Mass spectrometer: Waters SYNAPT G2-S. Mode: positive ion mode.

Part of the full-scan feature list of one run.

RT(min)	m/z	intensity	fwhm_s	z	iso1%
13.10	214.918	3.4e4	3	-	-
13.10	230.890	8.4e3	9	-	-
13.15	984.969	1.6e4	5	-	-
13.15	1101.600	7.2e3	6	-	-
13.17	1097.775	5.0e4	6	-	-
13.17	1040.451	4.1e4	6	-	-
13.17	982.387	3.1e4	6	-	-
13.17	984.909	3.0e4	5	-	-
13.17	1039.395	2.8e4	6	-	-
13.17	1101.488	2.6e4	6	-	-
13.17	1169.124	2.5e4	9	-	-
13.17	1100.726	2.4e4	6	1	47
13.17	1100.472	2.2e4	5	-	-
13.17	1170.391	2.0e4	7	-	-
13.17	1039.829	1.9e4	9	-	-
13.17	1039.448	1.6e4	8	-	-
13.17	1101.545	1.6e4	6	-	-
13.17	1166.205	1.4e4	5	-	-
13.17	1181.956	1.4e4	7	-	-
13.17	1100.893	1.1e4	8	-	-
13.17	1170.697	9.3e3	5	-	-
13.17	1097.843	9.0e3	6	-	-
13.17	1166.447	8.6e3	5	-	-
13.17	1166.695	8.5e3	4	-	-
13.17	1040.181	8.3e3	6	3	268
13.20	1040.567	4.0e4	6	-	-
13.20	1036.845	3.7e4	5	-	-
13.20	1169.200	3.1e4	5	-	-
13.20	1039.669	3.0e4	4	1	80
13.20	1097.610	2.6e4	4	-	-
13.20	1050.683	2.6e4	6	-	-
13.20	1039.506	2.4e4	5	1	92
13.20	1036.909	2.2e4	6	-	-
13.20	1097.545	2.0e4	6	-	-
13.20	982.218	1.8e4	5	-	-
13.20	1101.200	1.8e4	8	-	-
13.20	1100.835	1.4e4	6	-	-
13.20	1112.611	1.4e4	4	-	-
13.20	1039.569	1.3e4	6	-	-
13.20	1169.384	1.3e4	6	-	-
13.20	1170.329	1.2e4	5	-	-
13.20	1040.123	1.0e4	6	-	-
13.20	1097.477	1.0e4	6	-	-
13.20	1166.582	9.3e3	5	-	-
13.20	1112.209	8.5e3	8	3	257
13.20	1166.329	8.2e3	5	-	-
13.22	1036.736	3.5e4	6	-	-
13.22	1036.799	2.4e4	8	-	-
13.22	1039.725	1.3e4	7	-	-
13.23	985.641	2.2e4	7	-	-
13.23	985.537	1.8e4	7	-	-
